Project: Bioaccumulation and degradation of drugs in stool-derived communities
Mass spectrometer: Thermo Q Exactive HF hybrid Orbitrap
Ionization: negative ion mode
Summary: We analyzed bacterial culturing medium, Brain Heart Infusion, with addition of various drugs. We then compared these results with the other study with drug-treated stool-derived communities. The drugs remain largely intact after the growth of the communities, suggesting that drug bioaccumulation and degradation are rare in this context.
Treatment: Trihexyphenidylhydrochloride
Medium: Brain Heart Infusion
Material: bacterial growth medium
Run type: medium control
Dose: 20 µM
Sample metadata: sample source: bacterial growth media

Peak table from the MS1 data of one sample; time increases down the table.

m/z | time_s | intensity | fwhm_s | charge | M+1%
116.928 | 189 | 5.9e5 | 3 | - | -
190.969 | 190 | 5.3e5 | 3 | - | -
111.008 | 190 | 1.1e6 | 5 | - | -
116.071 | 190 | 1.1e6 | 2 | - | -
89.024 | 190 | 7.1e5 | 11 | - | -
118.050 | 190 | 4.7e5 | 4 | 1 | 5
119.034 | 190 | 2.4e5 | 8 | - | -
116.928 | 191 | 6.6e5 | 2 | - | -
191.071 | 191 | 1.9e5 | 3 | - | -
146.938 | 192 | 1.0e6 | 7 | - | -
191.011 | 192 | 2.3e5 | 10 | - | -
191.065 | 192 | 4.5e5 | 3 | - | -
102.948 | 192 | 1.9e5 | 30 | - | -
111.008 | 192 | 1.1e6 | 6 | - | -
87.008 | 192 | 3.2e5 | 15 | - | -
89.024 | 193 | 6.9e5 | 3 | - | -
118.050 | 193 | 4.6e5 | 2 | - | -
61.987 | 193 | 4.1e5 | 3 | - | -
187.941 | 193 | 3.6e5 | 25 | - | -
116.071 | 194 | 1.1e6 | 4 | - | -
68.995 | 194 | 7.6e5 | 7 | - | -
116.928 | 194 | 7.5e5 | 3 | - | -
117.019 | 194 | 3.6e5 | 24 | - | -
235.926 | 194 | 1.6e5 | 17 | - | -
116.071 | 196 | 1.1e6 | 2 | - | -
68.995 | 196 | 8.4e5 | 2 | - | -
118.050 | 196 | 4.2e5 | 4 | - | -
191.065 | 196 | 2.4e5 | 1 | - | -
174.956 | 196 | 1.4e6 | 15 | - | -
128.035 | 196 | 1.2e6 | 3 | - | -
112.963 | 196 | 1.6e5 | 4 | - | -
89.024 | 197 | 7.8e5 | 3 | - | -
232.931 | 197 | 1.8e5 | 23 | - | -
293.049 | 197 | 1.4e5 | 20 | - | -
116.071 | 197 | 1.0e6 | 3 | - | -
113.006 | 197 | 1.6e5 | 2 | - | -
61.987 | 198 | 6.3e5 | 5 | - | -
68.995 | 199 | 9.2e5 | 3 | - | -
128.035 | 199 | 1.1e6 | 1 | - | -
116.928 | 199 | 9.1e5 | 2 | - | -
89.024 | 199 | 7.1e5 | 3 | - | -
61.987 | 199 | 5.8e5 | 1 | - | -
129.055 | 199 | 3.0e5 | 14 | - | -
68.995 | 201 | 8.2e5 | 1 | - | -
128.035 | 201 | 1.2e6 | 2 | - | -
118.050 | 201 | 4.3e5 | 15 | - | -
289.937 | 201 | 3.5e5 | 23 | - | -
116.928 | 201 | 9.0e5 | 2 | - | -
89.024 | 201 | 7.3e5 | 3 | - | -
190.968 | 201 | 1.4e5 | 2 | - | -
116.071 | 201 | 1.1e6 | 8 | - | -
154.974 | 202 | 1.5e5 | 13 | - | -
180.973 | 202 | 4.6e5 | 14 | 1 | 5
230.956 | 202 | 1.3e5 | 11 | - | -
116.928 | 202 | 9.8e5 | 1 | - | -
128.035 | 204 | 1.1e6 | 4 | - | -
68.995 | 204 | 1.0e6 | 4 | - | -
61.987 | 204 | 7.3e5 | 2 | - | -
68.995 | 205 | 9.4e5 | 1 | - | -
116.928 | 206 | 1.4e6 | 4 | - | -
89.024 | 206 | 7.2e5 | 12 | - | -
115.920 | 206 | 3.6e5 | 5 | - | -
128.035 | 207 | 1.1e6 | 5 | - | -
75.008 | 208 | 1.8e5 | 16 | - | -
115.920 | 208 | 4.6e5 | 1 | - | -
100.933 | 208 | 4.3e5 | 4 | - | -
190.972 | 208 | 1.8e5 | 9 | - | -
191.066 | 208 | 1.5e5 | 2 | - | -
190.968 | 208 | 1.3e5 | 2 | - | -
116.071 | 209 | 1.0e6 | 3 | - | -
96.969 | 210 | 1.5e6 | 7 | - | -
68.995 | 210 | 1.0e6 | 4 | - | -
265.148 | 210 | 1.7e5 | 1 | - | -
273.943 | 210 | 1.4e5 | 17 | - | -
196.894 | 212 | 3.8e5 | 38 | - | -
115.920 | 212 | 9.7e5 | 4 | - | -
257.819 | 212 | 1.4e5 | 14 | - | -
128.035 | 213 | 1.2e6 | 5 | - | -
162.839 | 213 | 1.3e5 | 28 | - | -
116.071 | 213 | 1.1e6 | 3 | - | -
173.926 | 213 | 4.5e5 | 20 | - | -
258.916 | 214 | 1.8e5 | 34 | - | -
68.995 | 215 | 8.9e5 | 1 | - | -
115.920 | 215 | 1.1e6 | 3 | - | -
100.933 | 215 | 1.0e6 | 8 | - | -
116.071 | 216 | 1.1e6 | 1 | - | -
68.995 | 216 | 9.3e5 | 6 | - | -
116.071 | 218 | 1.1e6 | 1 | - | -
299.919 | 218 | 1.9e5 | 25 | - | -
100.933 | 219 | 9.5e5 | 10 | - | -
117.019 | 219 | 3.3e5 | 12 | - | -
128.035 | 219 | 1.3e6 | 3 | - | -
116.071 | 219 | 1.1e6 | 2 | - | -
192.928 | 219 | 1.5e5 | 21 | - | -
96.969 | 220 | 1.2e6 | 3 | - | -
164.956 | 220 | 3.5e5 | 32 | - | -
115.920 | 220 | 9.2e5 | 8 | - | -
116.071 | 220 | 1.1e6 | 1 | - | -
61.987 | 220 | 9.4e5 | 10 | - | -
146.965 | 223 | 6.6e5 | 19 | - | -
197.963 | 223 | 5.2e5 | 19 | 1 | 3
116.071 | 225 | 1.1e6 | 2 | - | -
68.995 | 226 | 7.5e5 | 3 | - | -
112.963 | 226 | 1.8e5 | 5 | - | -
181.947 | 226 | 1.5e5 | 19 | - | -
248.961 | 227 | 1.8e5 | 19 | - | -
102.956 | 227 | 1.5e5 | 12 | - | -
